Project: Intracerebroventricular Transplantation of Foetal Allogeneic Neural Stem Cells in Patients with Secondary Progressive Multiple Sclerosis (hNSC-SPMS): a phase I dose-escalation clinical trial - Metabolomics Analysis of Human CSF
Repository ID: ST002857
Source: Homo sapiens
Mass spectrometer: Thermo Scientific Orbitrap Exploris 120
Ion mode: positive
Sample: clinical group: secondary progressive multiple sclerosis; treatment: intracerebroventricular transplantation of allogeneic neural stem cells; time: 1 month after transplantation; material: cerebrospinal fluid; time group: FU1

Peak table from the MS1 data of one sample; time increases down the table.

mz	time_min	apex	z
697.436	3.29	1.1e5	-
634.396	3.29	9.2e4	-
650.906	3.29	8.4e4	3
130.159	3.30	1.3e5	-
657.418	3.30	1.2e5	-
669.279	3.30	1.0e5	-
174.128	3.30	1.0e5	-
182.985	3.30	8.6e4	-
331.284	3.30	2.6e5	-
102.128	3.30	1.9e5	-
464.131	3.30	1.6e5	-
845.113	3.30	1.6e5	-
308.026	3.32	6.5e5	-
615.143	3.32	3.3e5	-
655.212	3.32	8.5e5	-
519.139	3.32	7.7e5	-
618.127	3.32	7.7e5	1
566.889	3.32	7.2e5	-
429.089	3.32	6.2e5	-
634.876	3.32	4.7e5	-
595.138	3.32	4.6e5	-
691.109	3.32	4.6e5	1
299.062	3.32	4.0e5	-
149.045	3.32	3.9e5	-
207.032	3.32	3.4e5	-
373.081	3.32	3.3e5	-
705.135	3.32	2.9e5	-
226.060	3.32	2.7e5	-
375.095	3.32	2.2e5	-
190.071	3.32	2.0e5	-
770.851	3.33	3.9e5	-
298.082	3.33	2.7e5	-
299.079	3.33	2.6e5	-
322.078	3.33	2.6e5	-
249.058	3.33	2.3e5	-
80.037	3.33	2.3e5	-
833.531	3.33	1.8e5	-
158.413	3.33	1.7e5	-
87.092	3.33	9.6e5	-
769.125	3.33	7.1e5	1
264.090	3.33	3.6e5	-
167.055	3.33	3.3e5	-
520.140	3.33	1.9e5	-
615.163	3.33	1.9e5	-
704.136	3.34	7.9e5	-
643.211	3.34	1.8e5	-
80.050	3.35	5.5e5	-
447.100	3.35	1.8e5	-
537.150	3.35	1.2e5	-
114.073	3.35	2.9e5	-
69.045	3.35	1.5e5	-
74.096	3.36	8.7e5	-
627.119	3.36	1.6e5	-
912.197	3.36	1.1e5	-
111.020	3.36	1.1e5	-
331.284	3.36	1.9e5	-
313.274	3.36	1.1e5	-
670.433	3.36	1.0e5	-
465.127	3.36	8.7e4	-
780.191	3.37	6.2e5	1
723.165	3.37	9.6e4	1
632.409	3.37	9.1e4	-
554.176	3.37	4.6e5	1
693.118	3.37	1.7e5	1
719.206	3.37	9.2e4	1
411.094	3.37	8.8e4	-
871.398	3.37	8.1e4	1
216.923	3.38	1.9e5	-
140.068	3.38	2.1e5	-
739.607	3.38	1.9e5	1
248.148	3.38	9.5e4	-
386.275	3.38	8.3e4	-
381.298	3.39	8.0e5	1
341.305	3.39	3.8e5	1
859.164	3.40	1.1e5	1
797.380	3.40	1.0e5	1
113.071	3.41	3.1e5	-
845.113	3.41	2.7e5	1
85.076	3.41	2.2e5	-
83.060	3.41	2.2e5	-
128.118	3.41	1.4e5	-
126.103	3.41	1.0e5	-
87.092	3.41	8.5e4	-
124.087	3.41	3.9e5	-
619.099	3.41	3.7e5	1
614.143	3.41	1.4e5	1
806.244	3.41	1.3e5	1
805.149	3.41	1.3e5	1
799.141	3.42	8.4e4	-
642.742	3.42	8.4e4	-
690.645	3.42	8.3e4	-
636.230	3.42	8.1e4	-
615.588	3.42	8.0e4	-
649.125	3.43	1.8e5	1
98.512	3.43	1.4e5	-
624.393	3.44	9.6e4	-
559.095	3.44	1.1e5	1
702.214	3.45	4.7e5	1
691.636	3.45	9.3e4	-
723.143	3.45	9.1e4	1
636.398	3.45	9.9e4	-
645.008	3.46	9.1e4	-
124.087	3.46	3.6e5	-
113.071	3.46	3.3e5	-
85.076	3.46	2.5e5	-
140.082	3.46	8.5e4	-
99.055	3.47	2.3e5	-
83.060	3.47	1.7e5	-
128.118	3.47	1.2e5	-
123.079	3.47	1.1e5	-
126.103	3.47	9.1e4	-
681.840	3.47	8.5e4	-
691.608	3.47	8.3e4	-
692.601	3.47	8.1e4	-
682.040	3.47	8.7e4	-
693.117	3.47	1.8e5	1
691.398	3.47	1.2e5	1
698.500	3.47	1.1e5	1
643.816	3.47	8.0e4	-
670.468	3.49	8.6e5	1
727.144	3.49	8.2e4	1
762.181	3.49	6.5e5	1
835.124	3.50	2.7e5	1
660.579	3.50	1.0e5	-
778.212	3.50	5.7e5	1
667.260	3.50	9.9e4	-
917.153	3.51	6.3e5	1
912.198	3.51	5.4e5	1
817.194	3.51	2.6e5	1
745.155	3.51	1.4e5	1
877.160	3.51	9.4e4	1
652.751	3.51	8.7e4	-
635.406	3.51	8.6e4	-
880.264	3.52	9.3e4	-
85.076	3.53	3.4e5	-
674.428	3.53	1.1e5	-
674.226	3.53	9.5e4	-
110.071	3.53	8.7e4	-
682.830	3.53	9.1e4	-
660.747	3.53	8.9e4	3
524.129	3.54	9.1e4	-
529.085	3.55	2.8e5	1
646.072	3.55	1.0e5	-
653.242	3.56	8.9e4	-
677.591	3.56	8.4e4	3
781.189	3.57	2.5e5	1
785.147	3.57	5.5e5	1
780.191	3.57	1.7e5	-
677.758	3.58	8.5e4	-
128.118	3.59	1.7e5	-
126.103	3.59	1.3e5	-
87.092	3.59	1.1e5	-
111.092	3.59	9.7e4	-
674.025	3.59	8.8e4	-
767.136	3.59	5.1e5	1
647.166	3.60	1.5e5	1
420.885	3.61	1.0e5	-
472.902	3.62	2.3e5	-
718.209	3.62	2.1e5	1
670.420	3.62	1.1e5	-
645.904	3.62	9.8e4	-
676.933	3.62	8.4e4	-
652.417	3.63	9.3e4	-
135.003	3.63	8.7e4	-
294.939	3.63	5.8e5	1
488.873	3.64	8.5e4	-
227.955	3.65	1.8e5	-
645.246	3.65	8.2e4	-
777.136	3.65	9.1e4	1
704.193	3.66	4.7e5	1
669.156	3.66	2.9e5	1
638.901	3.66	8.2e4	-
693.118	3.66	2.7e5	1
945.200	3.66	1.3e5	1
664.229	3.66	9.1e4	-
669.427	3.66	8.5e4	2
688.162	3.67	1.1e5	1
656.415	3.67	9.2e4	-
693.449	3.67	8.4e4	-
947.199	3.68	9.8e4	1
744.853	3.68	8.4e4	-
638.734	3.68	8.0e4	-
653.409	3.69	1.1e5	-
691.175	3.69	8.5e4	-
762.181	3.69	1.0e5	1
124.087	3.70	7.5e5	-
83.060	3.70	6.5e5	-
927.269	3.70	6.3e5	1
113.071	3.70	6.1e5	-
87.092	3.70	2.6e5	-
694.440	3.70	9.7e4	3
676.828	3.70	8.9e4	-
780.193	3.70	7.2e5	-
685.947	3.70	8.9e4	-
723.659	3.71	9.6e4	-
669.595	3.71	9.5e4	-
745.153	3.71	9.2e4	-
808.224	3.71	9.0e4	-
767.137	3.71	8.8e4	-
261.131	3.71	8.2e4	-
891.233	3.72	1.2e5	-
935.221	3.72	1.2e5	-
694.938	3.72	1.1e5	-
802.248	3.73	9.9e5	-
403.233	3.73	8.1e5	1
463.131	3.73	6.9e5	1
535.170	3.73	5.7e5	-
804.245	3.73	3.2e5	-
889.232	3.73	2.3e5	-
80.037	3.73	1.9e5	-
753.138	3.73	9.8e4	-
170.096	3.73	9.1e4	-
300.061	3.73	8.6e4	-
355.070	3.74	6.8e5	1
767.164	3.74	2.8e5	-
808.168	3.74	1.9e5	-
322.078	3.74	1.6e5	-
389.112	3.74	5.4e5	1
503.108	3.74	4.8e5	1
725.163	3.74	4.6e5	1
766.164	3.74	3.2e5	-
765.158	3.74	2.6e5	-
382.045	3.74	1.5e5	-
281.051	3.74	1.4e5	-
920.160	3.74	1.4e5	-
165.114	3.74	1.4e5	-
299.079	3.74	1.2e5	-
448.117	3.74	8.0e4	-
803.248	3.74	6.5e5	-
429.089	3.74	3.3e5	1
248.059	3.74	2.6e5	-
298.082	3.74	1.2e5	-
890.234	3.75	1.5e5	-
299.062	3.75	3.4e5	-
308.026	3.75	2.2e5	-
871.158	3.75	2.1e5	-
704.193	3.76	7.0e5	1
917.164	3.76	6.3e5	1
670.156	3.76	2.8e5	-
671.155	3.76	2.6e5	-
768.160	3.76	2.2e5	-
174.128	3.76	1.7e5	-
79.029	3.76	1.6e5	-
747.194	3.76	1.2e5	-
391.109	3.76	1.1e5	-
67.042	3.76	1.1e5	-
537.150	3.76	9.6e4	-
790.247	3.76	9.0e4	-
752.877	3.76	9.3e4	-
113.071	3.77	9.2e5	-
669.157	3.77	4.0e5	-
849.176	3.77	7.1e5	1
141.102	3.77	2.6e5	-
852.173	3.77	1.7e5	-
127.087	3.77	1.1e5	-
592.370	3.77	8.7e4	-
121.966	3.78	2.5e5	-
827.243	3.78	2.0e5	-
663.082	3.78	1.8e5	-
618.391	3.78	1.5e5	-
751.142	3.78	1.5e5	-
648.408	3.78	1.4e5	-
135.003	3.78	1.4e5	-
646.976	3.78	1.3e5	-
702.275	3.78	1.2e5	-
673.849	3.78	1.2e5	-
383.204	3.78	1.1e5	-
472.902	3.78	7.6e5	-
420.885	3.78	5.5e5	-
707.170	3.78	5.2e5	1
488.873	3.78	4.4e5	-
676.865	3.78	4.3e5	-
541.121	3.78	3.7e5	1
880.826	3.78	3.0e5	-
638.901	3.78	3.0e5	-
624.848	3.78	2.8e5	-
677.029	3.78	2.6e5	-
655.745	3.78	2.4e5	-
411.094	3.78	2.4e5	-
647.810	3.78	2.1e5	-
105.043	3.78	2.1e5	-
563.125	3.78	2.0e5	-
677.759	3.78	2.0e5	-
623.892	3.78	1.8e5	-
685.835	3.78	1.8e5	-
687.433	3.78	1.6e5	-
653.409	3.78	1.6e5	-
670.589	3.78	1.6e5	-
359.028	3.78	1.5e5	-
646.833	3.78	1.3e5	-
782.568	3.78	1.3e5	-
618.190	3.78	1.3e5	-
270.978	3.78	1.2e5	-
217.105	3.78	1.1e5	-
301.059	3.78	8.6e4	-
216.923	3.79	6.3e5	-
744.853	3.79	4.4e5	-
352.898	3.79	4.0e5	-
556.860	3.79	4.0e5	-
631.397	3.79	3.6e5	-
692.834	3.79	2.9e5	-
218.920	3.79	2.3e5	-
948.814	3.79	2.2e5	-
167.055	3.79	1.6e5	-
422.882	3.79	1.4e5	-
680.426	3.79	1.4e5	-
631.062	3.79	1.3e5	-
685.095	3.79	1.0e5	-
367.245	3.79	9.0e4	-
906.826	3.79	9.7e5	1
595.223	3.79	9.5e5	1
536.165	3.79	4.1e5	1
804.845	3.79	3.4e5	-
736.857	3.79	2.7e5	-
357.067	3.79	1.7e5	-
810.601	3.79	1.2e5	-
628.195	3.79	8.1e5	1
543.100	3.79	6.2e5	1
88.112	3.79	4.9e5	-
130.159	3.79	3.6e5	-
69.045	3.79	3.1e5	-
213.142	3.79	2.7e5	-
413.885	3.79	1.5e5	-
123.964	3.80	8.7e5	-
230.140	3.80	6.4e5	-
103.956	3.80	6.0e5	-
945.200	3.80	5.0e5	1
649.124	3.80	3.4e5	1
521.118	3.80	1.8e5	-
94.546	3.80	5.9e5	-
209.946	3.80	5.4e5	-
200.972	3.80	3.8e5	-
354.932	3.80	3.8e5	-
450.825	3.80	2.9e5	-
131.033	3.80	2.7e5	-
143.959	3.81	9.9e5	-
409.065	3.81	9.0e5	2
185.983	3.81	8.0e5	-
95.044	3.81	7.3e5	-
188.979	3.81	6.3e5	-
101.509	3.81	6.0e5	-
133.530	3.81	5.8e5	-
226.012	3.81	5.6e5	-
161.970	3.81	5.3e5	-
119.528	3.81	4.9e5	-
813.126	3.81	4.6e5	1
142.991	3.81	4.5e5	-
145.954	3.81	4.3e5	-
94.547	3.81	4.0e5	-
406.568	3.81	3.9e5	-
291.885	3.81	3.9e5	-
391.091	3.81	3.7e5	-
69.994	3.81	3.7e5	-
143.981	3.81	3.6e5	-
355.876	3.81	3.6e5	-
332.911	3.81	3.1e5	-
157.989	3.81	3.0e5	-
314.850	3.81	3.0e5	-
83.038	3.81	2.9e5	-
428.580	3.81	2.8e5	-
399.080	3.81	2.7e5	-
113.518	3.81	2.5e5	-
228.008	3.81	2.5e5	-
307.900	3.81	2.5e5	-
83.536	3.81	2.2e5	-
313.929	3.81	2.2e5	-
591.069	3.81	2.0e5	-
434.026	3.81	1.8e5	-
187.981	3.81	1.4e5	-
153.993	3.81	8.7e5	-
286.892	3.81	8.6e5	-
167.986	3.81	8.4e5	-
112.967	3.81	7.8e5	-
224.012	3.81	7.7e5	-
142.959	3.81	6.2e5	-
184.485	3.81	5.5e5	-
327.919	3.81	5.3e5	-
271.917	3.81	5.1e5	-
114.558	3.81	4.5e5	-
133.033	3.81	4.5e5	-
407.756	3.81	4.1e5	-
123.040	3.81	3.7e5	-
78.999	3.81	3.5e5	-
185.997	3.81	3.5e5	-
538.145	3.81	3.0e5	-
211.011	3.81	2.9e5	-
77.001	3.81	2.8e5	-
108.518	3.81	2.7e5	-
118.029	3.81	2.6e5	-
113.528	3.81	2.3e5	-
303.904	3.81	1.9e5	-
409.820	3.81	1.7e5	-
811.669	3.81	1.6e5	-
92.006	3.81	1.3e5	-
433.298	3.82	8.1e5	2
102.536	3.82	6.5e5	-
326.920	3.82	6.1e5	-
112.517	3.82	5.4e5	-
203.022	3.82	4.7e5	-
420.290	3.82	4.4e5	2
